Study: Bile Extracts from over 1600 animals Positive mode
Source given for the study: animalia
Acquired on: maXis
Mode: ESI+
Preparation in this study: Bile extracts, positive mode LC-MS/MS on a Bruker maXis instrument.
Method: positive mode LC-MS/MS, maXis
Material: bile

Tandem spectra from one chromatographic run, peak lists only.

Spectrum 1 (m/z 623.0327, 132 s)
BEGIN PEAKS
269.9404 / 5
287.9453 / 4
289.9422 / 8
290.9279 / 5
291.9383 / 5
329.9556 / 5
331.9527 / 12
351.9576 / 8
353.9556 / 7
393.9687 / 22
413.9781 / 15
415.9718 / 16
455.9880 / 20
457.9853 / 7
475.9932 / 25
477.9880 / 37
478.9921 / 4
540.0059 / 100
541.0074 / 12
558.0173 / 33
559.0177 / 4
623.0330 / 89
END PEAKS

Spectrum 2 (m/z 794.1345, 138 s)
BEGIN PEAKS
144.0796 / 100
145.0814 / 12
146.0814 / 2
173.1062 / 59
174.1028 / 7
177.0250 / 3
286.1478 / 2
484.1057 / 2
602.0104 / 2
621.9195 / 4
622.0253 / 16
623.0178 / 7
638.4913 / 3
729.9250 / 4
END PEAKS

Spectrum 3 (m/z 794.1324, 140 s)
BEGIN PEAKS
125.9938 / 2
144.0434 / 4
144.0810 / 100
145.0850 / 12
148.0765 / 2
173.0617 / 2
173.1066 / 53
174.1126 / 4
207.0187 / 2
383.1664 / 2
394.0947 / 2
539.9893 / 2
540.0197 / 2
622.0131 / 21
623.0271 / 9
624.0404 / 2
625.1494 / 2
693.8584 / 2
711.9127 / 2
713.9326 / 2
729.9445 / 2
END PEAKS

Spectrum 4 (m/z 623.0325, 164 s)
BEGIN PEAKS
269.9386 / 5
287.9489 / 5
289.9416 / 8
290.9263 / 5
331.9527 / 15
333.9420 / 5
351.9590 / 9
353.9547 / 6
393.9708 / 23
395.9615 / 5
413.9745 / 16
415.9729 / 13
455.9867 / 22
457.9807 / 6
475.9952 / 26
477.9906 / 40
478.9863 / 8
540.0069 / 100
541.0104 / 14
558.0163 / 35
559.0195 / 4
623.0318 / 97
END PEAKS

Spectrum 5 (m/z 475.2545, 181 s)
BEGIN PEAKS
116.0724 / 8
145.0543 / 5
155.1076 / 8
156.0593 / 7
166.0858 / 100
167.0900 / 15
169.0976 / 6
169.1286 / 5
177.0072 / 5
183.1139 / 9
185.1601 / 5
187.1068 / 9
197.1177 / 6
212.0985 / 5
213.1220 / 7
229.1578 / 6
230.0872 / 17
233.1285 / 14
247.1104 / 35
261.1353 / 4
268.2014 / 7
315.0940 / 4
END PEAKS

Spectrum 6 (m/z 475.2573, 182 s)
BEGIN PEAKS
116.0679 / 10
156.0808 / 6
166.0842 / 100
167.0904 / 15
169.1335 / 10
172.0978 / 6
175.0871 / 6
181.0957 / 6
187.1155 / 7
197.1234 / 6
228.0941 / 5
229.1283 / 10
229.1557 / 19
230.0829 / 19
233.0835 / 7
233.1262 / 19
244.0996 / 5
247.0656 / 6
247.1117 / 32
257.0760 / 6
261.1311 / 8
268.2088 / 9
END PEAKS

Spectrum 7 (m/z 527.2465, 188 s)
BEGIN PEAKS
98.0635 / 4
103.0555 / 5
116.0731 / 18
117.0722 / 9
120.0800 / 23
129.1019 / 7
136.0755 / 9
175.1214 / 5
192.1069 / 7
203.0792 / 4
225.1448 / 6
237.1209 / 69
238.1253 / 19
253.1787 / 4
263.0797 / 5
263.1348 / 24
264.1440 / 4
265.1263 / 13
267.1166 / 4
412.1894 / 5
449.3386 / 4
525.2871 / 100
END PEAKS

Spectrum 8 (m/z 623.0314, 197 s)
BEGIN PEAKS
125.9897 / 5
287.9461 / 5
289.9450 / 7
291.9373 / 5
331.9536 / 15
349.9660 / 4
351.9618 / 9
373.9618 / 5
391.9785 / 5
393.9694 / 24
395.9644 / 5
413.9769 / 16
415.9718 / 14
455.9887 / 18
457.9812 / 8
475.9956 / 26
477.9906 / 42
478.9893 / 6
540.0045 / 100
541.0090 / 12
558.0184 / 31
623.0327 / 91
END PEAKS

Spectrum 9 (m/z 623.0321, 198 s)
BEGIN PEAKS
269.9385 / 5
287.9482 / 5
289.9366 / 6
290.9262 / 5
291.9418 / 6
331.9549 / 13
351.9575 / 8
353.9522 / 5
373.9630 / 4
393.9707 / 23
395.9658 / 5
413.9772 / 18
415.9738 / 14
455.9887 / 19
457.9848 / 7
475.9957 / 25
477.9884 / 38
478.9883 / 5
540.0071 / 100
541.0077 / 13
558.0137 / 32
623.0333 / 94
END PEAKS

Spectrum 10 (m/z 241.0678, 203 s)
BEGIN PEAKS
103.0546 / 3
116.0494 / 4
130.0624 / 7
134.0603 / 7
137.1105 / 3
145.0752 / 15
148.0807 / 3
157.0554 / 5
162.0497 / 9
170.0456 / 4
170.0708 / 14
172.0372 / 4
172.0868 / 100
173.0818 / 7
180.0671 / 4
190.0975 / 6
194.0847 / 3
198.0652 / 53
200.0818 / 13
208.0608 / 4
216.0773 / 95
218.0960 / 3
END PEAKS

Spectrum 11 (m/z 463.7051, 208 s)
BEGIN PEAKS
110.0734 / 20
120.0789 / 32
136.0768 / 42
162.1013 / 15
166.0633 / 19
192.1032 / 21
193.0948 / 10
199.0790 / 10
207.1232 / 31
235.1197 / 49
236.1228 / 11
237.0769 / 11
237.1230 / 100
238.1213 / 14
257.1328 / 19
258.1363 / 16
283.1269 / 11
285.1310 / 22
313.1297 / 10
364.1719 / 10
382.1821 / 15
418.1739 / 31
END PEAKS

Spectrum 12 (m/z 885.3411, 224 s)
BEGIN PEAKS
147.0801 / 8
171.0800 / 7
173.0959 / 5
267.1725 / 31
268.1726 / 6
279.1725 / 6
291.1727 / 19
292.1763 / 3
309.1846 / 31
310.1874 / 7
327.1948 / 40
328.1979 / 8
345.2043 / 100
346.2068 / 21
347.2058 / 3
363.2142 / 36
364.2217 / 7
407.1486 / 5
425.1611 / 24
426.1636 / 5
443.1707 / 15
444.1752 / 3
END PEAKS

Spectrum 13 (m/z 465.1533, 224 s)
BEGIN PEAKS
120.0863 / 6
136.0715 / 8
147.0780 / 18
151.0717 / 6
171.0790 / 16
173.0921 / 11
197.0892 / 9
223.1244 / 8
249.1077 / 7
251.1528 / 7
265.1657 / 7
267.1707 / 9
291.1580 / 7
309.1781 / 14
345.2156 / 7
349.1634 / 14
367.1382 / 9
367.1855 / 23
368.1908 / 13
385.1948 / 100
386.1901 / 26
401.1544 / 7
END PEAKS

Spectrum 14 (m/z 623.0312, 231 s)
BEGIN PEAKS
269.9379 / 5
287.9507 / 5
289.9460 / 6
290.9255 / 5
291.9386 / 5
329.9569 / 5
331.9540 / 11
351.9565 / 8
353.9577 / 5
373.9619 / 5
393.9692 / 24
395.9671 / 5
413.9750 / 16
415.9729 / 15
455.9872 / 21
457.9826 / 7
475.9921 / 24
477.9865 / 37
540.0064 / 100
541.0116 / 11
558.0172 / 32
623.0305 / 85
END PEAKS

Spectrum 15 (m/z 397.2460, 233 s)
BEGIN PEAKS
121.0660 / 13
134.0856 / 7
135.0903 / 8
147.0810 / 12
159.1193 / 7
161.1033 / 13
161.1308 / 7
171.0827 / 15
173.1034 / 17
175.1168 / 18
187.1220 / 12
199.1145 / 7
201.1322 / 8
211.1194 / 7
225.1336 / 11
306.1685 / 7
335.2082 / 7
337.2204 / 7
347.2141 / 100
348.2034 / 19
365.2209 / 86
366.2289 / 10
END PEAKS

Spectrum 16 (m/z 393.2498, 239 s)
BEGIN PEAKS
120.0788 / 4
131.0479 / 5
178.0419 / 3
189.0621 / 4
189.1398 / 5
201.1347 / 4
202.1303 / 3
204.1031 / 4
215.1590 / 4
218.1375 / 3
229.1643 / 4
241.0965 / 8
251.1902 / 4
252.1837 / 3
255.1074 / 8
283.0776 / 3
301.1207 / 4
376.2079 / 4
378.2248 / 24
379.2191 / 4
391.2342 / 21
393.2528 / 100
END PEAKS

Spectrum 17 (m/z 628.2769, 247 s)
BEGIN PEAKS
305.1378 / 8
556.2087 / 20
573.2549 / 8
574.2379 / 17
574.2868 / 8
587.2085 / 9
587.2568 / 14
590.2100 / 9
590.2470 / 14
592.2477 / 14
593.2144 / 9
605.2259 / 8
605.2788 / 52
606.2655 / 9
608.2509 / 12
610.2664 / 33
611.2646 / 10
612.2296 / 8
612.2997 / 9
625.2916 / 12
626.2687 / 56
628.2779 / 100
END PEAKS

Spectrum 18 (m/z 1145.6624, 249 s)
BEGIN PEAKS
250.1074 / 3
287.1949 / 3
500.2763 / 5
501.2880 / 2
502.2944 / 31
503.2991 / 8
518.2927 / 13
519.2969 / 4
520.3098 / 13
521.3191 / 4
536.3034 / 60
537.3062 / 18
538.3097 / 11
539.3170 / 3
554.3126 / 100
555.3162 / 34
556.3146 / 14
557.3203 / 5
572.3271 / 26
573.3239 / 9
574.3288 / 5
594.3049 / 7
END PEAKS

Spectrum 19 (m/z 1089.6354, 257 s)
BEGIN PEAKS
253.1977 / 5
337.2509 / 5
377.2830 / 11
378.2822 / 5
395.2823 / 5
462.2679 / 24
463.2831 / 6
502.3003 / 100
503.2992 / 34
504.2992 / 11
516.3075 / 8
520.3092 / 95
521.3141 / 28
522.3082 / 9
538.3223 / 51
539.3271 / 18
540.3195 / 9
556.2340 / 5
556.3292 / 54
557.3344 / 16
574.3397 / 25
575.3416 / 10
END PEAKS

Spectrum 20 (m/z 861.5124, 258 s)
BEGIN PEAKS
253.1938 / 3
377.2823 / 10
378.2872 / 3
395.2941 / 3
420.2179 / 5
502.2974 / 100
503.3018 / 36
504.2990 / 11
505.2982 / 3
520.3079 / 92
521.3120 / 31
522.3105 / 10
523.3080 / 2
538.3187 / 69
539.3231 / 23
540.3185 / 7
556.3287 / 67
557.3321 / 24
558.3322 / 8
574.3398 / 44
575.3436 / 15
576.3443 / 5
END PEAKS

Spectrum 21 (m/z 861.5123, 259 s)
BEGIN PEAKS
250.1094 / 2
253.1945 / 3
377.2826 / 11
378.2869 / 2
395.2933 / 2
420.2196 / 4
502.2973 / 100
503.3009 / 33
504.2998 / 10
505.2994 / 2
520.3075 / 88
521.3112 / 30
522.3103 / 9
538.3192 / 63
539.3224 / 23
540.3196 / 7
556.3287 / 61
557.3330 / 21
558.3299 / 7
574.3400 / 40
575.3434 / 14
576.3408 / 5
END PEAKS

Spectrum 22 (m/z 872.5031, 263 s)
BEGIN PEAKS
377.2826 / 7
502.2982 / 58
503.3010 / 22
504.3020 / 6
520.3069 / 52
521.3109 / 22
522.3104 / 7
538.3190 / 35
539.3232 / 12
540.3232 / 4
556.3292 / 32
557.3358 / 12
558.3297 / 5
560.3034 / 8
574.3416 / 22
575.3439 / 8
578.3113 / 23
579.3143 / 7
580.3177 / 3
596.3224 / 100
597.3256 / 35
598.3264 / 12
END PEAKS

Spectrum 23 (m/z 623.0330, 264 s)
BEGIN PEAKS
287.9479 / 5
289.9438 / 7
329.9584 / 5
331.9537 / 13
333.9484 / 4
351.9594 / 10
353.9557 / 6
373.9626 / 5
393.9707 / 24
395.9669 / 5
413.9769 / 14
415.9726 / 15
455.9869 / 22
457.9861 / 7
475.9952 / 26
477.9889 / 37
478.9867 / 6
540.0062 / 100
541.0082 / 12
558.0159 / 34
559.0244 / 4
623.0320 / 93
END PEAKS

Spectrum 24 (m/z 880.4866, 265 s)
BEGIN PEAKS
377.2803 / 9
502.2983 / 100
503.3015 / 34
504.3000 / 8
520.3088 / 91
521.3163 / 35
522.3015 / 9
538.3211 / 53
539.3213 / 23
540.2464 / 15
556.3314 / 47
557.3422 / 16
558.2618 / 9
574.3410 / 28
575.3358 / 9
576.2713 / 10
578.3138 / 13
594.2823 / 15
596.3213 / 70
597.3262 / 14
612.2927 / 10
618.3053 / 10
END PEAKS

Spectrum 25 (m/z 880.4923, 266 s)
BEGIN PEAKS
377.2891 / 8
502.2958 / 100
503.2971 / 30
504.3059 / 10
520.3071 / 93
521.3111 / 33
522.3116 / 9
538.3189 / 48
539.3195 / 16
540.2465 / 13
556.3301 / 46
557.3341 / 17
558.2630 / 10
558.3380 / 8
560.3047 / 7
574.3449 / 35
575.3452 / 11
578.3155 / 19
594.2809 / 14
596.3236 / 82
597.3232 / 26
618.3040 / 15
END PEAKS

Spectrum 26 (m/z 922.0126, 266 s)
BEGIN PEAKS
148.0107 / 1
502.2975 / 5
503.2745 / 2
520.3107 / 7
521.3079 / 2
522.3104 / 2
524.2520 / 1
524.2878 / 2
538.2960 / 3
539.3347 / 1
542.2975 / 2
556.3341 / 4
560.3027 / 3
574.3328 / 2
578.2808 / 3
578.3158 / 3
596.3218 / 11
612.3017 / 2
613.2988 / 2
677.9803 / 2
789.9517 / 2
922.0153 / 100
END PEAKS

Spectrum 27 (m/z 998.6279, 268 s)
BEGIN PEAKS
253.1957 / 4
266.1083 / 4
353.2470 / 4
377.2834 / 13
378.2840 / 4
395.2963 / 3
420.2191 / 8
502.2975 / 100
503.3000 / 32
504.2996 / 10
518.2823 / 3
520.3073 / 94
521.3130 / 32
522.3135 / 10
538.3151 / 49
539.3206 / 18
540.3267 / 5
556.3284 / 43
557.3311 / 12
558.3292 / 5
574.3382 / 22
575.3456 / 8
END PEAKS

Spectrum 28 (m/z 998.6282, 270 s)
BEGIN PEAKS
254.1894 / 8
377.2820 / 20
502.2929 / 88
503.3016 / 35
504.2994 / 20
518.2778 / 9
520.1887 / 9
520.3066 / 100
521.3171 / 44
522.3132 / 25
523.3109 / 13
536.3110 / 12
538.3198 / 63
539.3202 / 19
556.3303 / 40
557.3344 / 10
574.3527 / 13
576.3530 / 10
578.2967 / 9
596.3195 / 11
612.2902 / 16
618.3162 / 24
END PEAKS

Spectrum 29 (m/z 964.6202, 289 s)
BEGIN PEAKS
241.1926 / 8
250.1073 / 4
253.1950 / 7
255.1944 / 5
379.2658 / 4
379.2994 / 20
380.3051 / 7
504.2455 / 14
504.3113 / 100
505.2305 / 4
505.3168 / 36
506.3221 / 10
507.3142 / 5
522.2721 / 7
522.3265 / 22
523.2689 / 5
523.3167 / 10
524.2672 / 5
524.3345 / 5
540.3299 / 9
558.3345 / 6
614.2955 / 4
END PEAKS

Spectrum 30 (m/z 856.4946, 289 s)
BEGIN PEAKS
250.1100 / 10
379.2994 / 7
380.2950 / 3
504.3154 / 100
505.3169 / 31
506.3157 / 10
522.3256 / 29
523.3176 / 8
526.2990 / 4
540.3333 / 9
541.3384 / 5
542.2598 / 16
543.2645 / 5
544.2527 / 4
544.3058 / 6
545.3076 / 3
558.3491 / 4
560.2756 / 8
562.3110 / 5
580.3262 / 29
581.3266 / 6
602.3080 / 3
END PEAKS

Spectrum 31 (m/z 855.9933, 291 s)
BEGIN PEAKS
250.1102 / 12
255.2139 / 4
379.2945 / 12
504.3137 / 100
505.3119 / 29
506.2994 / 6
507.3170 / 4
522.3257 / 37
523.3272 / 11
526.2994 / 5
540.2471 / 4
540.3408 / 7
542.2604 / 18
543.2676 / 4
544.3034 / 11
558.3539 / 5
560.2695 / 4
562.3203 / 10
580.3259 / 26
581.3119 / 5
581.3271 / 6
602.3009 / 5
END PEAKS

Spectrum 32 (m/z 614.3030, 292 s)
BEGIN PEAKS
213.1613 / 6
250.1070 / 6
253.1958 / 11
504.3171 / 15
542.1975 / 6
556.2201 / 8
558.1427 / 7
558.2316 / 100
559.1214 / 8
559.2339 / 36
560.2328 / 16
571.2695 / 7
576.1728 / 7
576.2427 / 43
577.1874 / 7
577.2508 / 20
578.2017 / 7
589.2737 / 6
594.2560 / 36
595.2584 / 7
596.2775 / 6
612.2701 / 31
END PEAKS

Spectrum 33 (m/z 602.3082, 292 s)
BEGIN PEAKS
199.1504 / 3
504.3161 / 3
548.2723 / 6
549.2784 / 7
558.2289 / 5
564.2262 / 3
564.2834 / 5
565.2762 / 3
566.2493 / 9
566.2840 / 15
567.2928 / 8
576.2490 / 4
578.2705 / 3
581.2978 / 5
582.2716 / 3
594.2679 / 3
596.2969 / 15
597.3082 / 7
598.2738 / 3
599.2860 / 6
600.2924 / 14
602.3106 / 100
END PEAKS

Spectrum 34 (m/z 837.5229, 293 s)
BEGIN PEAKS
250.1075 / 1
255.2118 / 1
379.2945 / 6
380.2995 / 2
394.2002 / 1
504.1525 / 1
504.3123 / 100
505.3154 / 31
506.3150 / 10
507.3176 / 2
522.3229 / 63
523.3266 / 18
524.3273 / 8
525.3326 / 1
540.3358 / 19
541.3375 / 8
542.3387 / 3
558.3413 / 7
559.3527 / 4
560.3460 / 1
580.3246 / 3
581.3303 / 1
END PEAKS

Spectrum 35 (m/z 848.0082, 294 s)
BEGIN PEAKS
379.2955 / 6
502.3031 / 4
504.3126 / 73
505.3163 / 26
506.3147 / 9
522.3232 / 53
523.3259 / 17
524.3216 / 5
526.2883 / 5
540.3298 / 14
541.3318 / 6
544.3060 / 12
545.3117 / 5
558.3478 / 7
559.3531 / 4
562.3187 / 22
563.2937 / 4
563.3288 / 5
580.3262 / 100
581.3301 / 31
582.3302 / 12
808.0038 / 4
END PEAKS

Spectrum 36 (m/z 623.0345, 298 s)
BEGIN PEAKS
269.9382 / 4
287.9456 / 5
289.9442 / 9
290.9276 / 5
331.9541 / 12
351.9598 / 7
353.9553 / 4
373.9638 / 5
393.9692 / 25
395.9652 / 4
413.9784 / 13
415.9710 / 14
455.9879 / 20
457.9849 / 6
475.9939 / 21
477.9890 / 35
478.9752 / 5
540.0053 / 100
541.0099 / 13
558.0185 / 30
559.0212 / 5
623.0311 / 96
END PEAKS

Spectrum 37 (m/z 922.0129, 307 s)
BEGIN PEAKS
311.1329 / 2
381.3148 / 3
397.3069 / 3
417.3425 / 4
471.2441 / 3
471.3082 / 8
471.3474 / 2
472.3235 / 3
473.2550 / 3
473.2881 / 6
473.3219 / 14
474.2523 / 2
474.3388 / 3
475.2285 / 3
475.2874 / 2
475.3305 / 7
504.3103 / 3
602.2802 / 3
602.3178 / 7
769.9978 / 2
789.9938 / 4
922.0190 / 100
END PEAKS

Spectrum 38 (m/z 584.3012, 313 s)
BEGIN PEAKS
148.0022 / 27
149.9985 / 6
175.1413 / 5
180.1189 / 5
184.0749 / 23
523.2355 / 5
527.1793 / 5
527.2244 / 6
527.3035 / 7
528.2611 / 9
541.2501 / 30
542.1722 / 5
542.2272 / 9
543.2457 / 8
545.3009 / 9
559.2549 / 17
560.2418 / 7
566.2964 / 6
568.2453 / 5
582.1968 / 5
582.2784 / 12
584.3004 / 100
END PEAKS

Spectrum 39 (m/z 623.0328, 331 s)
BEGIN PEAKS
269.9333 / 5
287.9454 / 4
289.9432 / 6
290.9219 / 5
331.9536 / 11
333.9506 / 7
351.9593 / 11
393.9733 / 21
395.9660 / 7
413.9749 / 16
415.9748 / 18
455.9859 / 17
457.9783 / 9
475.9946 / 27
477.9904 / 38
478.9877 / 6
494.0061 / 4
540.0074 / 99
541.0123 / 11
558.0157 / 35
559.0200 / 5
623.0311 / 100
END PEAKS

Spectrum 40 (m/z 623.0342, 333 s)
BEGIN PEAKS
125.9916 / 4
204.9738 / 6
269.9386 / 6
289.9449 / 8
290.9248 / 5
331.9528 / 12
351.9600 / 8
353.9531 / 8
393.9705 / 23
395.9609 / 4
397.3120 / 5
413.9745 / 11
415.9694 / 15
455.9899 / 23
457.9840 / 11
475.9950 / 26
477.9887 / 45
478.9862 / 5
540.0056 / 93
541.0065 / 12
558.0165 / 35
623.0316 / 100
END PEAKS

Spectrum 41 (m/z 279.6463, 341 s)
BEGIN PEAKS
104.1059 / 6
112.9874 / 5
117.0705 / 4
125.0013 / 20
136.9323 / 5
148.9906 / 5
149.0097 / 10
158.0400 / 4
162.9530 / 7
165.0074 / 4
166.0609 / 4
167.0226 / 8
172.9536 / 5
181.0267 / 27
184.0726 / 100
185.0741 / 5
190.9562 / 9
216.9779 / 24
219.1763 / 5
228.9793 / 7
240.1011 / 25
258.0419 / 9
END PEAKS

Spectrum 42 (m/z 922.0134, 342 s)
BEGIN PEAKS
104.1086 / 8
185.0762 / 3
198.1392 / 3
252.1088 / 3
283.2862 / 3
301.1409 / 4
445.2105 / 3
483.2287 / 6
485.3584 / 3
504.3079 / 3
505.3282 / 3
516.3062 / 3
542.2721 / 3
542.3279 / 10
543.3195 / 4
564.2709 / 6
586.3002 / 3
677.9790 / 3
744.4750 / 3
789.9957 / 5
922.0094 / 100
END PEAKS

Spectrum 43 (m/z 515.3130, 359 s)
BEGIN PEAKS
102.0550 / 1
104.1058 / 26
146.9817 / 15
184.0739 / 2
240.0981 / 1
313.2732 / 15
314.2768 / 2
415.2138 / 2
459.2469 / 100
460.2483 / 6
478.2716 / 1
478.3300 / 4
END PEAKS

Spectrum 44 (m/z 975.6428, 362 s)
BEGIN PEAKS
104.1059 / 47
105.1105 / 2
184.0740 / 55
185.0753 / 4
258.1098 / 2
459.2384 / 3
478.3306 / 9
479.3384 / 2
482.3640 / 14
483.3722 / 2
485.2647 / 17
486.2599 / 5
496.1905 / 3
496.3378 / 100
497.2301 / 2
497.3402 / 31
498.3384 / 7
518.3239 / 3
522.3589 / 34
523.3582 / 11
544.3375 / 32
545.3418 / 14
END PEAKS

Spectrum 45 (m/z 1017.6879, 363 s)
BEGIN PEAKS
104.1065 / 27
105.1099 / 1
184.0732 / 51
185.0775 / 4
258.1102 / 2
478.3264 / 4
479.3359 / 1
485.2617 / 1
496.3388 / 89
497.3413 / 25
498.3436 / 4
504.3416 / 6
505.3408 / 2
510.3541 / 1
518.3242 / 2
522.3538 / 100
523.2304 / 2
523.3580 / 29
524.3589 / 5
536.3687 / 1
544.3315 / 3
1017.6850 / 12
END PEAKS

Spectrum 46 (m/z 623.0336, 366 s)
BEGIN PEAKS
287.9501 / 5
289.9417 / 12
290.9251 / 7
291.9406 / 6
329.9594 / 6
331.9500 / 14
351.9575 / 12
353.9533 / 5
393.9675 / 22
395.9601 / 5
413.9750 / 15
415.9690 / 13
416.9579 / 5
455.9908 / 24
457.9737 / 6
475.9930 / 23
477.9884 / 38
540.0052 / 100
540.9987 / 13
558.0200 / 34
559.0227 / 7
623.0328 / 100
END PEAKS

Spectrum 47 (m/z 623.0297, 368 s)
BEGIN PEAKS
184.0700 / 8
289.9417 / 10
290.9270 / 6
329.9559 / 5
331.9524 / 12
333.9503 / 5
351.9580 / 13
353.9576 / 7
393.9703 / 27
395.9589 / 7
413.9702 / 16
415.9749 / 14
455.9887 / 20
457.9882 / 6
475.9928 / 20
477.9875 / 44
478.9855 / 6
539.9023 / 5
540.0048 / 95
541.0096 / 13
558.0176 / 31
623.0305 / 100
END PEAKS

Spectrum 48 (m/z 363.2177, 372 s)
BEGIN PEAKS
105.0000 / 100
105.9989 / 6
106.9693 / 11
117.0713 / 7
165.0550 / 7
177.0204 / 10
195.0311 / 6
197.1285 / 6
248.1409 / 5
255.0262 / 5
259.2084 / 7
291.1362 / 6
334.2854 / 6
END PEAKS

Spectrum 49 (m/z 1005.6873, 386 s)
BEGIN PEAKS
104.1057 / 12
184.0724 / 31
185.0795 / 1
506.3560 / 6
507.3646 / 2
524.3680 / 100
525.3707 / 30
526.3729 / 6
546.3546 / 2
END PEAKS

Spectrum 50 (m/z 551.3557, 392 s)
BEGIN PEAKS
104.1065 / 13
124.9986 / 3
155.0660 / 1
171.0619 / 1
184.0730 / 78
185.0745 / 5
186.0776 / 1
199.0896 / 1
207.9927 / 1
258.1000 / 1
287.1475 / 1
341.3027 / 3
342.3043 / 1
367.3181 / 2
425.1922 / 1
425.2120 / 1
461.2609 / 2
462.2747 / 2
465.2467 / 2
489.2825 / 1
532.3521 / 1
551.3542 / 100
END PEAKS

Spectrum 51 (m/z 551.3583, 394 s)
BEGIN PEAKS
104.1058 / 16
105.1084 / 1
124.9992 / 5
184.0723 / 100
185.0762 / 6
186.0743 / 1
194.9998 / 1
258.1094 / 3
341.2950 / 2
367.3120 / 2
461.2574 / 2
532.3798 / 2
551.3541 / 32
END PEAKS

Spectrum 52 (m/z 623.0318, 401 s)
BEGIN PEAKS
125.9925 / 7
289.9458 / 6
290.9244 / 6
291.9387 / 7
331.9541 / 13
349.9633 / 6
351.9617 / 10
353.9542 / 6
373.9579 / 6
393.9714 / 29
413.9745 / 19
415.9664 / 9
455.9857 / 20
457.9855 / 10
475.9904 / 22
477.9938 / 40
478.9910 / 6
540.0070 / 95
541.0140 / 12
558.0176 / 43
559.0147 / 7
623.0331 / 100
END PEAKS

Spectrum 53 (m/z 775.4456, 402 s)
BEGIN PEAKS
109.0246 / 2
115.0754 / 2
157.9991 / 2
159.0085 / 46
160.0079 / 4
184.0644 / 8
185.0769 / 2
263.1906 / 5
281.1803 / 1
292.9723 / 1
313.1800 / 53
314.1663 / 4
315.1879 / 2
368.3456 / 1
395.2772 / 2
399.1003 / 2
399.2185 / 100
400.2153 / 16
401.2184 / 8
459.2188 / 2
501.7686 / 1
546.3352 / 1
END PEAKS

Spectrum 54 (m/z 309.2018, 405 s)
BEGIN PEAKS
104.1066 / 6
124.9982 / 6
184.0726 / 8
203.1172 / 5
213.9620 / 9
221.1507 / 8
225.0212 / 8
240.0960 / 7
244.0271 / 5
251.0638 / 6
255.9960 / 8
258.0447 / 5
309.2056 / 100
END PEAKS

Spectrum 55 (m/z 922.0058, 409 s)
BEGIN PEAKS
104.1070 / 11
184.0648 / 10
281.9143 / 6
301.1355 / 7
302.2470 / 6
319.1477 / 5
496.3275 / 5
518.3148 / 8
918.5314 / 5
922.0060 / 100
END PEAKS

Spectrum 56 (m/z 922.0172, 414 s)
BEGIN PEAKS
104.0954 / 10
104.1093 / 15
183.0919 / 6
184.0772 / 17
226.9488 / 10
377.1617 / 5
377.2714 / 8
401.2730 / 10
487.2064 / 9
544.3534 / 6
546.2683 / 8
546.3393 / 12
547.3479 / 5
749.4483 / 5
759.9345 / 5
789.9825 / 7
922.0179 / 100
END PEAKS

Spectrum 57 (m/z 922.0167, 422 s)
BEGIN PEAKS
134.9998 / 5
175.1173 / 5
184.0831 / 5
185.0690 / 5
256.0948 / 5
301.1530 / 7
331.1566 / 7
397.1854 / 5
404.1134 / 5
518.3212 / 8
530.9199 / 5
538.1300 / 5
887.4738 / 5
922.0063 / 100
END PEAKS

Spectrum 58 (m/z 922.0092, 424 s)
BEGIN PEAKS
134.9480 / 4
181.0268 / 5
184.0778 / 14
226.9462 / 7
353.2755 / 8
473.1423 / 4
489.1986 / 4
789.9550 / 5
922.0111 / 100
END PEAKS

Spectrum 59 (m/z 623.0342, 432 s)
BEGIN PEAKS
287.9467 / 7
289.9449 / 8
291.9380 / 6
329.9594 / 8
331.9555 / 16
333.9433 / 6
351.9537 / 7
352.9385 / 8
353.9525 / 6
393.9695 / 26
413.9748 / 14
415.9719 / 18
455.9861 / 23
457.9751 / 7
475.9940 / 27
477.9865 / 48
478.9829 / 7
540.0030 / 91
541.0049 / 17
558.0149 / 42
559.0002 / 6
623.0333 / 100
END PEAKS

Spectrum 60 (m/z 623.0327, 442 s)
BEGIN PEAKS
287.9455 / 6
289.9376 / 6
290.0045 / 6
292.9273 / 5
311.9518 / 5
329.9589 / 6
331.9561 / 14
351.9596 / 8
353.9582 / 6
373.9702 / 4
391.9816 / 5
393.9713 / 22
413.9744 / 14
415.9662 / 16
455.9856 / 21
475.9939 / 20
477.9907 / 40
478.9893 / 5
540.0087 / 100
541.0129 / 11
558.0142 / 28
623.0328 / 90
END PEAKS

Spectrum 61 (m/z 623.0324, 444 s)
BEGIN PEAKS
204.9700 / 6
269.9380 / 8
289.9374 / 7
329.9633 / 6
331.9529 / 11
349.9610 / 7
351.9574 / 12
353.9567 / 6
391.9665 / 6
393.9693 / 27
395.9730 / 6
413.9796 / 17
415.9729 / 14
455.9865 / 17
457.9820 / 8
475.9942 / 26
477.9915 / 45
540.0077 / 100
541.0074 / 10
558.0215 / 32
559.0247 / 6
623.0320 / 86
END PEAKS

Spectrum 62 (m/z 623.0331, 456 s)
BEGIN PEAKS
269.9308 / 6
289.9428 / 13
291.9336 / 5
292.9200 / 6
309.9496 / 5
331.9480 / 13
349.9647 / 6
351.9633 / 9
352.9455 / 7
373.9662 / 6
393.9666 / 17
413.9702 / 15
415.9732 / 12
455.9780 / 16
457.9801 / 5
475.9970 / 27
477.9894 / 46
478.9682 / 6
540.0053 / 100
541.0035 / 13
558.0232 / 33
623.0305 / 89
END PEAKS

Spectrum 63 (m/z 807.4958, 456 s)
BEGIN PEAKS
133.0815 / 9
134.0961 / 5
146.9777 / 12
164.9958 / 6
175.0885 / 5
177.1130 / 8
179.1067 / 7
184.0722 / 100
185.0770 / 11
261.2183 / 7
289.2132 / 6
291.2336 / 6
325.2065 / 8
351.2029 / 6
613.3323 / 6
627.5361 / 16
628.5453 / 5
751.4716 / 10
751.5247 / 17
752.5187 / 6
757.4400 / 5
807.5068 / 28
END PEAKS
